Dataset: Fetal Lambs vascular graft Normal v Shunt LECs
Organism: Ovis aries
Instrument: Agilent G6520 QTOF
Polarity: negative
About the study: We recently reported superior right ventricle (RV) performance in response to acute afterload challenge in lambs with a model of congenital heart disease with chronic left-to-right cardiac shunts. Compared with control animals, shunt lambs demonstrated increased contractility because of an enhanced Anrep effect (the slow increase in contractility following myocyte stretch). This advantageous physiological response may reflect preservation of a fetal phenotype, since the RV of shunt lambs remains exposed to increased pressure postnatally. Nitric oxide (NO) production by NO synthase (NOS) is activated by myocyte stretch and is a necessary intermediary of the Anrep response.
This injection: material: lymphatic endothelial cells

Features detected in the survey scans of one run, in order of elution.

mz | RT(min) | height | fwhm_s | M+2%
207.135 | 3.41 | 1.6e3 | 42 | -
230.997 | 3.43 | 3.4e3 | 13 | -
559.301 | 3.45 | 3.5e3 | 16 | -
135.971 | 3.45 | 1.4e3 | 12 | -
467.297 | 3.45 | 1.3e3 | 8 | -
166.051 | 3.46 | 4.1e3 | 11 | -
277.210 | 3.46 | 3.1e3 | 5 | -
290.996 | 3.46 | 2.2e3 | 8 | -
397.198 | 3.46 | 1.7e3 | 17 | -
339.197 | 3.46 | 1.3e3 | 9 | -
531.272 | 3.48 | 3.6e3 | 19 | -
311.157 | 3.50 | 4.2e3 | 18 | -
285.120 | 3.50 | 3.4e3 | 37 | -
256.919 | 3.50 | 1.8e3 | 7 | -
507.269 | 3.50 | 1.8e3 | 16 | -
399.221 | 3.51 | 4.3e3 | 11 | -
229.145 | 3.51 | 2.0e3 | 12 | -
294.119 | 3.51 | 1.4e3 | 9 | -
512.236 | 3.51 | 1.3e3 | 51 | -
395.290 | 3.53 | 2.4e3 | 12 | -
375.176 | 3.53 | 1.6e3 | 21 | -
270.210 | 3.55 | 2.1e3 | 18 | -
210.075 | 3.55 | 1.7e3 | 30 | -
482.175 | 3.56 | 4.4e3 | 20 | 18
410.854 | 3.56 | 1.7e3 | 73 | -
329.156 | 3.56 | 1.5e3 | 8 | -
459.195 | 3.58 | 2.4e3 | 57 | -
351.129 | 3.60 | 4.3e3 | 12 | -
271.109 | 3.60 | 4.2e3 | 59 | -
377.086 | 3.60 | 1.9e3 | 11 | -
229.149 | 3.60 | 1.7e3 | 13 | -
153.028 | 3.60 | 1.5e3 | 36 | -
436.163 | 3.60 | 1.5e3 | 15 | -
371.146 | 3.61 | 2.4e3 | 7 | -
300.260 | 3.61 | 2.3e3 | 16 | -
466.181 | 3.61 | 2.3e3 | 21 | -
315.196 | 3.61 | 1.4e3 | 19 | -
203.005 | 3.63 | 2.5e3 | 8 | -
121.033 | 3.63 | 2.5e3 | 33 | -
295.125 | 3.63 | 1.8e3 | 27 | -
317.210 | 3.63 | 1.5e3 | 19 | -
359.117 | 3.63 | 1.4e3 | 11 | -
295.226 | 3.65 | 3.2e3 | 26 | -
319.228 | 3.65 | 2.5e3 | 29 | -
223.169 | 3.65 | 1.5e3 | 20 | -
304.984 | 3.65 | 1.3e3 | 14 | -
276.946 | 3.66 | 1.6e3 | 14 | -
213.186 | 3.68 | 3.8e3 | 20 | -
221.154 | 3.68 | 3.1e3 | 26 | -
278.150 | 3.68 | 2.3e3 | 21 | -
131.036 | 3.68 | 1.7e3 | 30 | -
149.043 | 3.68 | 1.4e3 | 7 | -
185.153 | 3.70 | 3.1e3 | 20 | -
881.023 | 3.70 | 1.4e3 | 69 | -
217.011 | 3.71 | 4.6e3 | 36 | -
220.146 | 3.71 | 1.8e3 | 21 | -
244.136 | 3.71 | 1.4e3 | 8 | -
436.859 | 3.71 | 1.3e3 | 33 | -
150.055 | 3.73 | 4.2e3 | 40 | -
366.109 | 3.73 | 4.0e3 | 69 | -
374.174 | 3.73 | 2.8e3 | 10 | -
355.152 | 3.73 | 2.6e3 | 16 | -
356.117 | 3.73 | 2.6e3 | 11 | -
236.104 | 3.73 | 2.6e3 | 18 | -
291.197 | 3.73 | 2.1e3 | 44 | -
184.060 | 3.73 | 1.6e3 | 43 | -
414.139 | 3.75 | 4.3e3 | 40 | -
287.221 | 3.75 | 1.7e3 | 14 | -
299.197 | 3.76 | 3.4e3 | 11 | -
71.014 | 3.76 | 2.9e3 | 76 | -
225.075 | 3.76 | 1.8e3 | 22 | -
311.163 | 3.78 | 3.3e3 | 6 | -
363.249 | 3.78 | 1.5e3 | 41 | -
188.987 | 3.80 | 3.7e3 | 8 | -
371.144 | 3.80 | 2.9e3 | 17 | -
152.042 | 3.80 | 2.6e3 | 17 | -
254.900 | 3.80 | 2.0e3 | 46 | -
614.394 | 3.80 | 1.8e3 | 13 | -
473.220 | 3.80 | 1.6e3 | 17 | -
613.393 | 3.81 | 4.1e3 | 17 | 28
335.221 | 3.81 | 3.4e3 | 20 | -
339.110 | 3.81 | 2.1e3 | 29 | -
377.088 | 3.81 | 1.8e3 | 49 | -
419.313 | 3.81 | 1.3e3 | 21 | -
361.236 | 3.83 | 3.0e3 | 25 | -
285.217 | 3.83 | 1.6e3 | 10 | -
169.071 | 3.83 | 1.4e3 | 36 | -
249.022 | 3.85 | 4.8e3 | 9 | -
217.011 | 3.85 | 4.3e3 | 11 | -
115.065 | 3.85 | 2.6e3 | 25 | -
272.231 | 3.85 | 1.7e3 | 25 | -
413.200 | 3.85 | 1.6e3 | 19 | -
222.028 | 3.85 | 1.6e3 | 53 | -
315.249 | 3.86 | 2.2e3 | 26 | -
227.102 | 3.86 | 2.2e3 | 25 | -
302.104 | 3.86 | 1.9e3 | 17 | -
313.235 | 3.86 | 1.7e3 | 28 | -
415.319 | 3.86 | 1.5e3 | 20 | -
379.244 | 3.86 | 1.3e3 | 29 | -
173.110 | 3.88 | 2.6e3 | 6 | -
149.046 | 3.88 | 2.2e3 | 29 | -
298.247 | 3.88 | 2.0e3 | 8 | -
330.117 | 3.88 | 1.8e3 | 13 | -
381.264 | 3.90 | 2.5e3 | 10 | -
201.117 | 3.90 | 2.0e3 | 17 | -
301.116 | 3.90 | 2.0e3 | 28 | -
346.148 | 3.91 | 3.6e3 | 38 | -
329.232 | 3.91 | 1.7e3 | 19 | -
429.290 | 3.91 | 1.6e3 | 24 | -
249.054 | 3.93 | 2.6e3 | 27 | -
287.104 | 3.93 | 2.0e3 | 8 | -
304.136 | 3.93 | 1.5e3 | 37 | -
332.123 | 3.93 | 1.5e3 | 7 | -
333.007 | 3.95 | 2.8e3 | 9 | -
319.111 | 3.95 | 1.6e3 | 13 | -
506.186 | 3.96 | 2.3e3 | 29 | -
351.134 | 3.98 | 2.9e3 | 11 | -
193.026 | 3.98 | 2.2e3 | 10 | -
335.110 | 3.98 | 1.5e3 | 14 | -
159.103 | 4.00 | 2.7e3 | 21 | -
173.107 | 4.00 | 2.3e3 | 10 | -
353.229 | 4.00 | 2.3e3 | 16 | -
185.154 | 4.00 | 1.7e3 | 11 | -
268.112 | 4.00 | 1.5e3 | 14 | -
405.146 | 4.00 | 1.5e3 | 38 | -
304.988 | 4.00 | 1.4e3 | 58 | -
243.173 | 4.01 | 3.8e3 | 17 | -
370.119 | 4.01 | 2.1e3 | 6 | -
325.184 | 4.01 | 1.9e3 | 40 | -
401.120 | 4.01 | 1.5e3 | 21 | -
599.318 | 4.03 | 4.8e3 | 20 | -
351.130 | 4.03 | 2.8e3 | 22 | -
519.183 | 4.03 | 1.7e3 | 32 | -
241.199 | 4.03 | 1.3e3 | 8 | -
98.025 | 4.06 | 2.2e3 | 13 | -
500.288 | 4.06 | 2.0e3 | 22 | -
650.231 | 4.06 | 2.0e3 | 18 | -
203.004 | 4.06 | 1.8e3 | 10 | -
476.176 | 4.06 | 1.8e3 | 21 | -
478.147 | 4.06 | 1.8e3 | 23 | -
351.216 | 4.06 | 1.5e3 | 46 | -
171.102 | 4.08 | 4.4e3 | 23 | -
838.556 | 4.08 | 3.1e3 | 12 | 25
535.082 | 4.08 | 2.2e3 | 14 | -
619.271 | 4.08 | 1.5e3 | 13 | -
517.185 | 4.10 | 2.7e3 | 19 | -
345.129 | 4.10 | 2.3e3 | 5 | -
189.103 | 4.10 | 1.4e3 | 16 | -
812.540 | 4.11 | 3.5e3 | 12 | -
343.092 | 4.11 | 2.5e3 | 14 | -
166.073 | 4.11 | 2.3e3 | 21 | -
579.384 | 4.11 | 1.5e3 | 8 | -
270.204 | 4.11 | 1.5e3 | 9 | -
814.557 | 4.11 | 1.4e3 | 8 | -
472.198 | 4.13 | 2.1e3 | 9 | -
365.068 | 4.13 | 1.7e3 | 4 | -
353.232 | 4.13 | 1.6e3 | 14 | -
653.185 | 4.13 | 1.5e3 | 14 | -
212.089 | 4.15 | 2.2e3 | 30 | -
392.093 | 4.15 | 1.9e3 | 13 | -
137.071 | 4.15 | 1.7e3 | 19 | -
462.153 | 4.15 | 1.6e3 | 10 | -
249.023 | 4.16 | 4.0e3 | 9 | -
483.168 | 4.16 | 3.9e3 | 20 | -
61.989 | 4.16 | 2.0e3 | 44 | -
271.105 | 4.16 | 1.7e3 | 8 | -
389.114 | 4.16 | 1.6e3 | 21 | -
786.528 | 4.18 | 2.5e3 | 13 | -
157.083 | 4.18 | 2.0e3 | 6 | -
287.108 | 4.18 | 1.8e3 | 8 | -
145.086 | 4.20 | 1.5e3 | 17 | -
305.216 | 4.20 | 1.5e3 | 13 | -
341.115 | 4.20 | 1.4e3 | 4 | -
170.078 | 4.21 | 2.0e3 | 17 | -
368.125 | 4.21 | 1.4e3 | 7 | -
138.020 | 4.25 | 2.8e3 | 20 | -
319.106 | 4.25 | 1.6e3 | 16 | -
371.136 | 4.26 | 4.3e3 | 21 | -
317.139 | 4.26 | 2.8e3 | 10 | -
132.087 | 4.26 | 1.9e3 | 11 | -
365.064 | 4.26 | 1.3e3 | 14 | -
204.075 | 4.28 | 2.8e3 | 5 | -
358.130 | 4.28 | 1.7e3 | 20 | -
149.050 | 4.30 | 1.4e3 | 11 | -
387.181 | 4.31 | 3.0e3 | 8 | -
341.110 | 4.31 | 1.6e3 | 34 | -
328.123 | 4.31 | 1.5e3 | 10 | -
318.112 | 4.33 | 2.9e3 | 6 | -
491.189 | 4.33 | 1.7e3 | 10 | -
342.151 | 4.33 | 1.6e3 | 21 | -
217.039 | 4.35 | 2.0e3 | 9 | -
182.068 | 4.36 | 3.5e3 | 5 | -
374.153 | 4.38 | 4.2e3 | 9 | -
227.997 | 4.38 | 2.8e3 | 12 | -
514.282 | 4.38 | 2.0e3 | 15 | -
372.135 | 4.40 | 3.0e3 | 17 | -
236.092 | 4.41 | 4.7e3 | 14 | -
500.185 | 4.41 | 3.5e3 | 19 | -
214.049 | 4.41 | 2.8e3 | 14 | -
407.122 | 4.41 | 1.4e3 | 10 | -
138.053 | 4.43 | 1.5e3 | 10 | -
331.126 | 4.45 | 3.2e3 | 19 | -
449.168 | 4.45 | 2.4e3 | 16 | -
522.167 | 4.45 | 2.3e3 | 16 | -
385.145 | 4.45 | 1.4e3 | 12 | -
242.012 | 4.46 | 3.8e3 | 16 | -
243.061 | 4.46 | 2.6e3 | 13 | -
126.904 | 4.48 | 1.8e3 | 23 | -
392.098 | 4.48 | 1.7e3 | 17 | -
159.099 | 4.48 | 1.7e3 | 27 | -
345.127 | 4.50 | 2.0e3 | 8 | -
228.160 | 4.51 | 3.1e3 | 15 | -
158.082 | 4.51 | 2.9e3 | 25 | -
225.065 | 4.51 | 2.4e3 | 12 | -
374.161 | 4.51 | 2.3e3 | 4 | -
217.005 | 4.53 | 3.8e3 | 30 | -
347.241 | 4.53 | 1.4e3 | 20 | -
318.111 | 4.55 | 3.9e3 | 27 | -
328.135 | 4.55 | 1.3e3 | 13 | -
115.062 | 4.56 | 2.5e3 | 30 | -
201.118 | 4.56 | 1.6e3 | 53 | -
222.032 | 4.56 | 1.4e3 | 16 | -
230.138 | 4.58 | 3.0e3 | 24 | -
295.124 | 4.58 | 2.5e3 | 26 | -
275.103 | 4.58 | 2.0e3 | 24 | -
269.136 | 4.60 | 2.5e3 | 5 | -
394.191 | 4.60 | 2.0e3 | 20 | -
319.109 | 4.60 | 1.6e3 | 18 | -
201.034 | 4.63 | 4.8e3 | 31 | -
342.147 | 4.63 | 2.8e3 | 41 | -
220.064 | 4.63 | 1.8e3 | 17 | -
304.133 | 4.63 | 1.4e3 | 24 | -
365.071 | 4.65 | 1.4e3 | 22 | -
241.118 | 4.66 | 4.9e3 | 22 | -
271.106 | 4.66 | 3.6e3 | 24 | -
234.043 | 4.66 | 1.9e3 | 35 | -
343.108 | 4.66 | 1.6e3 | 9 | -
345.119 | 4.66 | 1.6e3 | 9 | -
269.131 | 4.68 | 2.3e3 | 5 | -
336.250 | 4.70 | 3.3e3 | 17 | -
392.090 | 4.70 | 2.2e3 | 15 | -
214.144 | 4.70 | 1.8e3 | 19 | -
374.173 | 4.70 | 1.8e3 | 14 | -
204.081 | 4.71 | 4.2e3 | 38 | -
188.094 | 4.71 | 3.5e3 | 17 | -
166.075 | 4.71 | 1.6e3 | 5 | -
152.042 | 4.73 | 1.7e3 | 40 | -
605.993 | 4.73 | 1.4e3 | 8 | -
344.134 | 4.75 | 2.9e3 | 19 | -
317.123 | 4.75 | 1.8e3 | 16 | -
222.029 | 4.75 | 1.7e3 | 7 | -
285.106 | 4.75 | 1.5e3 | 14 | -
144.066 | 4.76 | 1.8e3 | 21 | -
351.126 | 4.76 | 1.3e3 | 11 | -
192.995 | 4.78 | 3.9e3 | 32 | -
319.106 | 4.78 | 1.6e3 | 8 | -
269.126 | 4.78 | 1.6e3 | 11 | -
254.900 | 4.78 | 1.5e3 | 41 | -
227.103 | 4.83 | 4.3e3 | 32 | -
475.162 | 4.83 | 4.0e3 | 12 | -
332.122 | 4.83 | 3.2e3 | 12 | -
187.130 | 4.83 | 3.1e3 | 30 | -
302.101 | 4.83 | 2.3e3 | 61 | -
174.087 | 4.85 | 2.2e3 | 14 | -
371.130 | 4.86 | 2.7e3 | 13 | -
372.142 | 4.86 | 1.5e3 | 11 | -
131.081 | 4.88 | 4.4e3 | 25 | -
394.230 | 4.88 | 3.4e3 | 5 | -
121.032 | 4.88 | 2.0e3 | 57 | -
298.115 | 4.90 | 3.4e3 | 13 | -
381.107 | 4.90 | 1.7e3 | 5 | -
136.872 | 4.90 | 1.7e3 | 69 | -
300.990 | 4.90 | 1.5e3 | 7 | -
138.055 | 4.91 | 4.6e3 | 15 | -
481.164 | 4.91 | 3.7e3 | 6 | -
348.111 | 4.91 | 2.8e3 | 5 | -
347.107 | 4.91 | 2.5e3 | 11 | -
109.040 | 4.91 | 2.4e3 | 11 | -
357.077 | 4.93 | 3.9e3 | 6 | -
286.102 | 4.93 | 3.6e3 | 9 | -
360.117 | 4.93 | 3.2e3 | 9 | -
225.065 | 4.93 | 2.9e3 | 31 | -
503.146 | 4.93 | 2.1e3 | 4 | -
273.007 | 4.93 | 1.8e3 | 7 | -
314.042 | 4.93 | 1.7e3 | 6 | -
222.028 | 4.95 | 1.8e3 | 10 | -
125.006 | 4.95 | 1.6e3 | 12 | -
452.168 | 4.95 | 1.6e3 | 6 | -
267.072 | 4.96 | 4.8e3 | 10 | -
256.095 | 4.96 | 4.7e3 | 8 | -
246.073 | 4.96 | 3.1e3 | 8 | -
168.062 | 4.96 | 2.9e3 | 14 | -
282.105 | 4.96 | 2.8e3 | 11 | -
253.116 | 4.96 | 2.6e3 | 7 | -
366.123 | 4.96 | 2.6e3 | 9 | -
352.099 | 4.96 | 2.2e3 | 6 | -
126.004 | 4.96 | 2.2e3 | 15 | -
238.063 | 4.96 | 1.6e3 | 5 | -
215.035 | 4.98 | 4.0e3 | 15 | -
156.027 | 4.98 | 3.4e3 | 15 | -
287.103 | 4.98 | 2.5e3 | 8 | -
395.116 | 4.98 | 2.1e3 | 12 | -
271.076 | 4.98 | 1.9e3 | 4 | -
389.113 | 4.98 | 1.6e3 | 20 | -
225.062 | 5.00 | 3.3e3 | 8 | -
260.055 | 5.00 | 2.9e3 | 12 | -
246.981 | 5.00 | 2.7e3 | 14 | -
328.984 | 5.00 | 2.6e3 | 13 | -
216.033 | 5.00 | 2.2e3 | 8 | -
448.125 | 5.00 | 2.2e3 | 6 | -
186.039 | 5.00 | 1.8e3 | 11 | -
266.061 | 5.00 | 1.8e3 | 8 | -
191.995 | 5.00 | 1.6e3 | 7 | -
314.969 | 5.00 | 1.5e3 | 9 | -
112.985 | 5.01 | 4.3e3 | 14 | -
274.070 | 5.01 | 3.2e3 | 11 | -
317.035 | 5.01 | 3.0e3 | 14 | -
430.067 | 5.01 | 2.7e3 | 10 | -
262.069 | 5.01 | 2.5e3 | 13 | -
225.003 | 5.01 | 2.5e3 | 17 | -
477.121 | 5.01 | 2.0e3 | 13 | -
362.080 | 5.03 | 4.7e3 | 12 | -
280.077 | 5.03 | 4.2e3 | 12 | -
399.033 | 5.03 | 2.8e3 | 14 | -
560.986 | 5.03 | 2.3e3 | 11 | -
181.966 | 5.03 | 2.3e3 | 11 | -
416.054 | 5.03 | 2.3e3 | 12 | -
334.050 | 5.03 | 2.2e3 | 13 | -
512.069 | 5.03 | 2.1e3 | 9 | -
310.077 | 5.03 | 2.0e3 | 13 | -
442.063 | 5.03 | 1.8e3 | 13 | -
226.070 | 5.03 | 1.7e3 | 12 | -
519.010 | 5.03 | 1.6e3 | 8 | -
608.082 | 5.03 | 1.6e3 | 8 | -
414.043 | 5.03 | 1.3e3 | 5 | -
206.010 | 5.05 | 4.6e3 | 14 | -
444.083 | 5.05 | 4.2e3 | 12 | -
181.009 | 5.05 | 2.6e3 | 13 | -
396.971 | 5.05 | 2.6e3 | 13 | -
478.975 | 5.05 | 2.2e3 | 10 | -
498.056 | 5.05 | 1.7e3 | 9 | -
420.038 | 5.05 | 1.7e3 | 8 | -
378.061 | 5.05 | 1.7e3 | 10 | -
204.022 | 5.05 | 1.6e3 | 9 | -
252.044 | 5.05 | 1.6e3 | 7 | -
566.046 | 5.05 | 1.3e3 | 5 | -
413.046 | 5.06 | 4.8e3 | 13 | -
541.063 | 5.06 | 4.6e3 | 11 | -
295.052 | 5.06 | 4.3e3 | 10 | -
276.993 | 5.06 | 4.2e3 | 11 | -
623.065 | 5.06 | 3.4e3 | 12 | -
495.041 | 5.06 | 3.1e3 | 12 | -
194.990 | 5.06 | 1.8e3 | 12 | -
710.969 | 5.06 | 1.5e3 | 7 | -
764.997 | 5.06 | 1.4e3 | 7 | -
207.007 | 5.08 | 4.4e3 | 11 | -
410.985 | 5.08 | 3.6e3 | 12 | -
474.079 | 5.08 | 3.3e3 | 8 | -
509.005 | 5.08 | 3.0e3 | 8 | -
517.019 | 5.08 | 2.8e3 | 11 | -
217.012 | 5.08 | 2.6e3 | 11 | -
526.085 | 5.08 | 2.5e3 | 11 | -
353.013 | 5.08 | 2.2e3 | 9 | -
179.002 | 5.08 | 2.1e3 | 9 | -
984.981 | 5.08 | 1.9e3 | 8 | -
563.035 | 5.08 | 1.9e3 | 13 | -
437.011 | 5.08 | 1.8e3 | 10 | -
883.004 | 5.08 | 1.7e3 | 13 | -
868.999 | 5.08 | 1.3e3 | 6 | -
605.005 | 5.10 | 4.4e3 | 10 | -
687.006 | 5.10 | 3.9e3 | 12 | -
263.022 | 5.10 | 2.9e3 | 8 | -
307.010 | 5.10 | 2.7e3 | 11 | -
724.986 | 5.10 | 2.6e3 | 11 | -
371.063 | 5.10 | 2.4e3 | 13 | -
606.018 | 5.10 | 2.4e3 | 12 | -
787.053 | 5.10 | 2.1e3 | 5 | -
763.017 | 5.10 | 2.0e3 | 5 | -
556.081 | 5.10 | 1.9e3 | 12 | -
360.064 | 5.10 | 1.9e3 | 6 | -
658.967 | 5.10 | 1.6e3 | 9 | -
559.121 | 5.10 | 1.4e3 | 9 | -
932.955 | 5.10 | 1.4e3 | 11 | -
958.958 | 5.10 | 1.4e3 | 9 | -
1032.962 | 5.10 | 1.4e3 | 11 | -
252.944 | 5.10 | 1.4e3 | 4 | -
571.074 | 5.10 | 1.3e3 | 8 | -
656.993 | 5.11 | 3.2e3 | 10 | -
783.005 | 5.11 | 3.0e3 | 19 | -
416.955 | 5.11 | 3.0e3 | 9 | -
492.989 | 5.11 | 3.0e3 | 10 | -
392.081 | 5.11 | 2.9e3 | 7 | -
705.062 | 5.11 | 2.9e3 | 13 | -
590.997 | 5.11 | 2.8e3 | 5 | -
236.020 | 5.11 | 2.5e3 | 7 | -
533.018 | 5.11 | 2.4e3 | 9 | -
599.022 | 5.11 | 2.3e3 | 8 | -
681.022 | 5.11 | 2.3e3 | 11 | -
807.990 | 5.11 | 1.9e3 | 17 | -
539.007 | 5.11 | 1.8e3 | 10 | -
